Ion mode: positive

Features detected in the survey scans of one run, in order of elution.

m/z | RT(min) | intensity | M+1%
680.703 | 16.81 | 3.5e1 | -
617.575 | 16.81 | 2.8e1 | -
611.629 | 16.81 | 2.6e1 | -
496.482 | 16.81 | 2.3e1 | -
399.306 | 16.81 | 2.1e1 | -
558.488 | 16.81 | 2.0e1 | -
504.439 | 16.81 | 1.6e1 | -
537.905 | 16.81 | 1.4e1 | -
492.463 | 16.81 | 1.4e1 | -
393.300 | 16.82 | 4.5e1 | -
690.685 | 16.82 | 3.9e1 | -
556.569 | 16.82 | 2.8e1 | -
586.539 | 16.82 | 2.2e1 | -
547.494 | 16.82 | 2.1e1 | -
728.678 | 16.82 | 2.0e1 | -
326.876 | 16.82 | 1.5e1 | -
555.459 | 16.82 | 1.0e1 | -
609.621 | 16.83 | 5.1e1 | -
526.526 | 16.83 | 3.5e1 | -
215.126 | 16.83 | 3.2e1 | -
617.595 | 16.83 | 2.6e1 | -
703.694 | 16.83 | 2.6e1 | -
631.592 | 16.83 | 2.4e1 | -
677.688 | 16.83 | 2.3e1 | -
627.559 | 16.83 | 1.8e1 | -
186.152 | 16.83 | 1.6e1 | -
536.526 | 16.84 | 4.5e1 | -
600.546 | 16.84 | 3.7e1 | -
525.510 | 16.84 | 2.0e1 | -
515.349 | 16.84 | 1.5e1 | -
111.021 | 16.84 | 1.5e1 | -
707.718 | 16.84 | 1.1e1 | -
560.518 | 16.84 | 3.5e1 | -
670.632 | 16.84 | 3.3e1 | -
149.022 | 16.84 | 2.7e1 | -
512.520 | 16.84 | 2.6e1 | -
539.546 | 16.84 | 2.2e1 | -
685.640 | 16.84 | 1.7e1 | -
715.710 | 16.84 | 1.5e1 | -
102.092 | 16.84 | 1.3e1 | -
623.624 | 16.85 | 4.5e1 | -
676.666 | 16.85 | 4.1e1 | -
666.688 | 16.85 | 3.7e1 | -
621.441 | 16.85 | 3.3e1 | -
549.524 | 16.85 | 3.2e1 | -
546.510 | 16.85 | 1.9e1 | -
563.528 | 16.86 | 3.7e1 | -
589.550 | 16.86 | 2.7e1 | -
583.595 | 16.86 | 2.7e1 | -
679.688 | 16.86 | 1.7e1 | -
392.300 | 16.86 | 1.6e1 | -
482.474 | 16.86 | 1.5e1 | -
229.141 | 16.87 | 4.1e1 | -
393.295 | 16.87 | 3.7e1 | -
577.538 | 16.87 | 3.6e1 | -
391.289 | 16.87 | 3.5e1 | -
628.573 | 16.87 | 3.5e1 | -
704.707 | 16.87 | 3.2e1 | -
647.631 | 16.87 | 3.1e1 | -
524.508 | 16.87 | 3.0e1 | -
599.522 | 16.87 | 2.5e1 | -
700.667 | 16.87 | 2.3e1 | -
487.363 | 16.87 | 1.9e1 | -
684.646 | 16.87 | 1.7e1 | -
691.709 | 16.87 | 1.7e1 | -
575.405 | 16.87 | 1.2e1 | -
170.099 | 16.87 | 1.1e1 | -
595.595 | 16.88 | 4.7e1 | -
548.519 | 16.88 | 4.2e1 | -
534.506 | 16.88 | 3.6e1 | -
304.973 | 16.88 | 2.6e1 | -
572.522 | 16.88 | 2.4e1 | -
732.741 | 16.88 | 1.8e1 | -
428.299 | 16.88 | 1.5e1 | -
259.153 | 16.88 | 1.4e1 | -
605.575 | 16.89 | 3.9e1 | -
553.550 | 16.89 | 3.0e1 | -
626.647 | 16.89 | 2.2e1 | -
672.645 | 16.90 | 3.8e1 | -
665.667 | 16.90 | 3.4e1 | -
560.517 | 16.90 | 3.3e1 | -
545.474 | 16.90 | 1.7e1 | -
497.488 | 16.90 | 1.2e1 | -
593.587 | 16.90 | 3.2e1 | -
614.556 | 16.90 | 3.1e1 | -
640.668 | 16.90 | 2.5e1 | -
583.607 | 16.90 | 2.1e1 | -
498.908 | 16.90 | 1.9e1 | -
527.537 | 16.90 | 1.5e1 | -
622.431 | 16.90 | 1.3e1 | -
660.646 | 16.91 | 4.6e1 | -
273.166 | 16.91 | 4.6e1 | -
692.702 | 16.91 | 3.7e1 | -
688.686 | 16.91 | 3.4e1 | -
567.573 | 16.91 | 3.3e1 | -
686.656 | 16.91 | 2.7e1 | -
615.556 | 16.91 | 2.2e1 | -
362.931 | 16.91 | 2.1e1 | -
687.678 | 16.91 | 1.7e1 | -
508.935 | 16.91 | 1.2e1 | -
554.567 | 16.92 | 4.4e1 | -
678.676 | 16.92 | 3.6e1 | -
680.703 | 16.92 | 3.0e1 | -
597.607 | 16.92 | 3.0e1 | -
508.487 | 16.92 | 2.6e1 | -
629.575 | 16.92 | 2.1e1 | -
359.245 | 16.92 | 2.1e1 | -
506.474 | 16.92 | 1.9e1 | -
197.976 | 16.92 | 1.5e1 | -
170.097 | 16.92 | 1.4e1 | -
688.672 | 16.93 | 3.4e1 | -
625.651 | 16.93 | 2.5e1 | -
541.545 | 16.93 | 2.2e1 | -
584.620 | 16.93 | 1.8e1 | -
492.455 | 16.93 | 1.3e1 | -
581.588 | 16.94 | 4.1e1 | -
524.518 | 16.94 | 3.9e1 | -
512.516 | 16.94 | 2.9e1 | -
539.539 | 16.94 | 2.3e1 | -
509.490 | 16.94 | 1.6e1 | -
628.584 | 16.95 | 3.4e1 | -
586.526 | 16.95 | 2.7e1 | -
651.662 | 16.95 | 2.6e1 | -
579.562 | 16.95 | 3.6e1 | -
637.649 | 16.95 | 3.4e1 | -
547.500 | 16.95 | 2.7e1 | -
551.527 | 16.95 | 2.4e1 | -
714.686 | 16.95 | 2.2e1 | -
182.193 | 16.96 | 2.5e1 | -
569.578 | 16.96 | 2.2e1 | -
671.627 | 16.96 | 1.7e1 | -
605.888 | 16.96 | 1.5e1 | -
186.152 | 16.96 | 1.5e1 | -
112.090 | 16.96 | 1.3e1 | -
630.592 | 16.97 | 4.4e1 | -
716.712 | 16.97 | 3.2e1 | -
730.718 | 16.97 | 1.7e1 | -
508.929 | 16.97 | 1.7e1 | -
607.589 | 16.98 | 3.4e1 | -
575.527 | 16.98 | 2.9e1 | -
645.606 | 16.98 | 2.7e1 | -
697.647 | 16.98 | 2.6e1 | -
339.894 | 16.99 | 4.8e1 | -
677.677 | 16.99 | 4.1e1 | -
674.660 | 16.99 | 3.6e1 | -
779.518 | 16.99 | 1.7e1 | -
341.261 | 16.99 | 1.6e1 | -
701.671 | 16.99 | 1.3e1 | -
679.701 | 17.00 | 2.3e1 | -
559.503 | 17.00 | 2.0e1 | -
450.378 | 17.01 | 9.7e0 | -
615.552 | 17.01 | 2.5e1 | -
661.648 | 17.01 | 2.5e1 | -
566.887 | 17.01 | 2.3e1 | -
712.666 | 17.01 | 1.9e1 | -
500.509 | 17.01 | 1.3e1 | -
429.286 | 17.01 | 1.3e1 | -
273.170 | 17.02 | 4.4e1 | -
510.502 | 17.02 | 4.3e1 | 42
704.696 | 17.02 | 3.8e1 | -
129.992 | 17.02 | 3.3e1 | -
598.523 | 17.02 | 3.3e1 | -
665.677 | 17.02 | 2.8e1 | -
612.632 | 17.02 | 2.5e1 | -
732.739 | 17.02 | 2.3e1 | -
731.738 | 17.02 | 2.0e1 | -
717.716 | 17.02 | 1.7e1 | -
630.594 | 17.03 | 5.2e1 | -
603.567 | 17.03 | 4.0e1 | -
579.568 | 17.03 | 3.8e1 | -
706.700 | 17.03 | 3.5e1 | -
670.634 | 17.03 | 3.2e1 | -
601.539 | 17.03 | 2.9e1 | -
542.560 | 17.03 | 2.5e1 | -
498.506 | 17.03 | 2.3e1 | -
533.466 | 17.03 | 2.1e1 | -
555.559 | 17.03 | 2.0e1 | -
557.587 | 17.03 | 1.7e1 | -
124.086 | 17.03 | 1.5e1 | -
567.565 | 17.04 | 3.7e1 | -
645.608 | 17.04 | 3.6e1 | -
572.519 | 17.04 | 2.4e1 | -
558.498 | 17.04 | 2.4e1 | -
509.485 | 17.04 | 2.3e1 | -
217.113 | 17.04 | 1.7e1 | -
585.621 | 17.04 | 1.3e1 | -
124.091 | 17.04 | 1.2e1 | -
619.599 | 17.05 | 5.1e1 | -
229.142 | 17.05 | 3.5e1 | -
587.525 | 17.05 | 3.3e1 | -
561.520 | 17.05 | 3.3e1 | -
539.530 | 17.05 | 3.1e1 | -
304.973 | 17.05 | 3.0e1 | -
682.640 | 17.05 | 2.3e1 | -
530.841 | 17.05 | 2.0e1 | -
484.487 | 17.05 | 1.9e1 | -
236.981 | 17.05 | 1.7e1 | -
738.686 | 17.05 | 1.5e1 | -
359.233 | 17.05 | 1.4e1 | -
362.927 | 17.06 | 4.6e1 | -
635.630 | 17.06 | 4.5e1 | -
522.500 | 17.06 | 4.3e1 | -
549.512 | 17.06 | 4.1e1 | -
547.504 | 17.06 | 3.1e1 | -
573.511 | 17.06 | 2.7e1 | -
186.153 | 17.06 | 1.9e1 | -
103.955 | 17.06 | 1.9e1 | -
704.702 | 17.06 | 4.1e1 | -
520.484 | 17.06 | 3.0e1 | -
561.510 | 17.06 | 2.9e1 | -
546.496 | 17.06 | 2.9e1 | -
146.978 | 17.06 | 2.6e1 | -
766.726 | 17.06 | 2.0e1 | -
595.589 | 17.07 | 4.6e1 | -
690.678 | 17.07 | 4.5e1 | 69
692.695 | 17.07 | 4.4e1 | -
688.674 | 17.07 | 4.4e1 | -
551.536 | 17.07 | 4.1e1 | -
659.625 | 17.07 | 3.0e1 | -
557.463 | 17.07 | 2.2e1 | -
149.025 | 17.07 | 1.2e1 | -
430.911 | 17.08 | 5.0e1 | -
677.678 | 17.08 | 3.4e1 | -
716.714 | 17.08 | 2.9e1 | -
603.411 | 17.08 | 1.5e1 | -
540.545 | 17.09 | 4.8e1 | -
614.555 | 17.09 | 4.5e1 | -
642.598 | 17.09 | 4.4e1 | -
663.668 | 17.09 | 4.2e1 | -
702.688 | 17.09 | 4.1e1 | -
859.612 | 17.09 | 3.5e1 | -
597.616 | 17.09 | 3.5e1 | -
469.923 | 17.09 | 3.4e1 | -
747.527 | 17.09 | 2.8e1 | -
217.107 | 17.09 | 1.8e1 | -
788.784 | 17.09 | 1.1e1 | -
400.316 | 17.09 | 9.1e0 | -
524.518 | 17.10 | 4.6e1 | -
694.496 | 17.10 | 4.4e1 | 60
508.489 | 17.10 | 3.4e1 | -
661.645 | 17.10 | 3.3e1 | -
747.539 | 17.10 | 2.8e1 | -
304.969 | 17.10 | 2.6e1 | -
641.581 | 17.10 | 2.5e1 | -
730.722 | 17.10 | 2.4e1 | -
680.479 | 17.10 | 2.2e1 | -
1104.745 | 17.10 | 2.2e1 | -
527.544 | 17.10 | 1.9e1 | -
637.829 | 17.10 | 1.0e1 | -
605.581 | 17.11 | 4.7e1 | -
197.979 | 17.11 | 2.6e1 | -
742.718 | 17.11 | 2.4e1 | -
712.689 | 17.11 | 2.1e1 | -
715.693 | 17.11 | 1.7e1 | -
527.438 | 17.11 | 1.4e1 | -
565.548 | 17.12 | 4.6e1 | -
575.531 | 17.12 | 3.6e1 | -
698.664 | 17.12 | 3.3e1 | -
673.644 | 17.12 | 3.0e1 | -
508.478 | 17.12 | 2.9e1 | -
627.567 | 17.12 | 2.9e1 | -
860.609 | 17.12 | 2.7e1 | -
572.520 | 17.12 | 2.5e1 | -
518.465 | 17.12 | 1.9e1 | -
326.878 | 17.12 | 1.9e1 | -
511.492 | 17.12 | 1.8e1 | -
571.603 | 17.12 | 1.5e1 | -
385.303 | 17.12 | 1.2e1 | -
698.218 | 17.12 | 2.7e1 | -
714.675 | 17.12 | 2.6e1 | -
471.339 | 17.12 | 2.2e1 | -
671.618 | 17.12 | 1.7e1 | -
579.553 | 17.13 | 4.9e1 | -
647.621 | 17.13 | 3.8e1 | -
677.667 | 17.13 | 2.8e1 | -
703.690 | 17.13 | 2.6e1 | -
541.553 | 17.13 | 2.5e1 | -
694.716 | 17.13 | 2.5e1 | -
643.585 | 17.13 | 2.4e1 | -
543.471 | 17.13 | 1.9e1 | -
112.085 | 17.13 | 1.3e1 | -
598.843 | 17.13 | 1.1e1 | -
589.540 | 17.14 | 3.4e1 | -
512.524 | 17.14 | 3.3e1 | -
730.710 | 17.14 | 3.1e1 | -
422.347 | 17.14 | 2.5e1 | -
619.442 | 17.14 | 2.4e1 | -
559.478 | 17.14 | 1.7e1 | -
331.210 | 17.14 | 1.4e1 | -
637.646 | 17.15 | 5.1e1 | -
684.209 | 17.15 | 4.7e1 | 61
692.709 | 17.15 | 4.6e1 | -
537.912 | 17.15 | 2.4e1 | -
523.493 | 17.15 | 2.4e1 | -
102.091 | 17.15 | 1.8e1 | -
504.448 | 17.15 | 1.7e1 | -
802.794 | 17.15 | 1.6e1 | -
444.334 | 17.15 | 1.3e1 | -
495.463 | 17.15 | 1.3e1 | -
486.510 | 17.15 | 1.1e1 | -
595.596 | 17.16 | 5.2e1 | -
680.697 | 17.16 | 4.3e1 | -
656.615 | 17.16 | 3.3e1 | -
599.517 | 17.16 | 3.2e1 | -
601.549 | 17.16 | 3.1e1 | -
732.745 | 17.16 | 2.9e1 | -
530.468 | 17.16 | 1.6e1 | -
443.320 | 17.17 | 5.0e1 | -
561.521 | 17.17 | 3.2e1 | -
182.194 | 17.17 | 3.0e1 | -
537.522 | 17.17 | 3.0e1 | -
520.493 | 17.17 | 3.0e1 | -
720.719 | 17.17 | 2.9e1 | -
645.606 | 17.17 | 2.9e1 | -
681.717 | 17.17 | 2.2e1 | -
655.616 | 17.17 | 2.0e1 | -
170.098 | 17.17 | 1.3e1 | -
539.537 | 17.17 | 4.1e1 | -
623.628 | 17.17 | 4.1e1 | -
679.685 | 17.17 | 3.2e1 | -
716.698 | 17.17 | 3.2e1 | -
619.454 | 17.17 | 2.5e1 | -
498.905 | 17.17 | 2.5e1 | -
686.193 | 17.17 | 2.2e1 | -
607.589 | 17.18 | 5.2e1 | -
619.597 | 17.18 | 4.7e1 | -
612.637 | 17.18 | 3.8e1 | -
229.140 | 17.18 | 3.5e1 | -
611.618 | 17.18 | 3.2e1 | -
712.235 | 17.18 | 1.0e1 | -
635.620 | 17.19 | 5.1e1 | -
567.562 | 17.19 | 4.6e1 | -
730.718 | 17.19 | 3.2e1 | -
215.123 | 17.19 | 3.1e1 | -
691.676 | 17.19 | 3.0e1 | -
698.652 | 17.19 | 2.6e1 | -
571.487 | 17.19 | 2.6e1 | -
728.703 | 17.19 | 2.4e1 | -
570.492 | 17.19 | 2.2e1 | -
544.482 | 17.19 | 1.8e1 | -
103.959 | 17.19 | 1.7e1 | -
275.163 | 17.19 | 1.6e1 | -
772.782 | 17.19 | 1.2e1 | -
670.632 | 17.20 | 5.1e1 | -
146.982 | 17.20 | 3.2e1 | -
629.588 | 17.20 | 2.7e1 | -
707.503 | 17.20 | 1.3e1 | -
642.587 | 17.21 | 4.1e1 | 63
512.513 | 17.21 | 3.6e1 | -
714.695 | 17.21 | 2.9e1 | -
484.488 | 17.21 | 2.2e1 | -
634.874 | 17.21 | 2.2e1 | -
508.935 | 17.21 | 2.0e1 | -
577.544 | 17.22 | 4.9e1 | -
704.709 | 17.22 | 4.2e1 | -
531.385 | 17.22 | 3.6e1 | -
653.684 | 17.22 | 3.3e1 | -
506.464 | 17.22 | 2.9e1 | -
525.523 | 17.22 | 2.9e1 | -
229.145 | 17.22 | 2.9e1 | -
535.502 | 17.22 | 2.8e1 | -
515.349 | 17.22 | 2.3e1 | -
528.545 | 17.22 | 2.3e1 | -
702.874 | 17.22 | 2.1e1 | -
471.334 | 17.22 | 1.5e1 | -
124.088 | 17.22 | 1.3e1 | -
768.725 | 17.22 | 1.0e1 | -
600.543 | 17.23 | 3.9e1 | -
572.510 | 17.23 | 3.7e1 | -
549.509 | 17.23 | 3.4e1 | -
684.647 | 17.23 | 3.3e1 | 48
304.974 | 17.23 | 3.3e1 | -
722.743 | 17.23 | 2.4e1 | -
457.309 | 17.23 | 2.2e1 | -
593.580 | 17.23 | 5.1e1 | -
628.575 | 17.23 | 4.6e1 | -
551.532 | 17.23 | 4.1e1 | -
597.607 | 17.23 | 3.8e1 | -
651.654 | 17.23 | 3.7e1 | -
509.484 | 17.23 | 2.1e1 | -
587.542 | 17.23 | 2.0e1 | -
569.849 | 17.23 | 2.0e1 | -
557.578 | 17.23 | 1.4e1 | -
359.241 | 17.23 | 1.3e1 | -
877.864 | 17.23 | 9.1e0 | -
661.633 | 17.24 | 3.7e1 | -
677.689 | 17.24 | 3.0e1 | -
355.287 | 17.24 | 2.8e1 | -
721.737 | 17.24 | 2.3e1 | -
802.784 | 17.24 | 2.0e1 | -
741.869 | 17.24 | 1.8e1 | -
611.522 | 17.24 | 1.8e1 | -
748.760 | 17.24 | 1.4e1 | -
735.520 | 17.24 | 1.1e1 | -
522.501 | 17.25 | 4.6e1 | -
561.516 | 17.25 | 3.4e1 | -
553.547 | 17.25 | 3.4e1 | -
706.713 | 17.25 | 3.3e1 | -
547.492 | 17.25 | 3.1e1 | -
498.900 | 17.25 | 3.0e1 | -
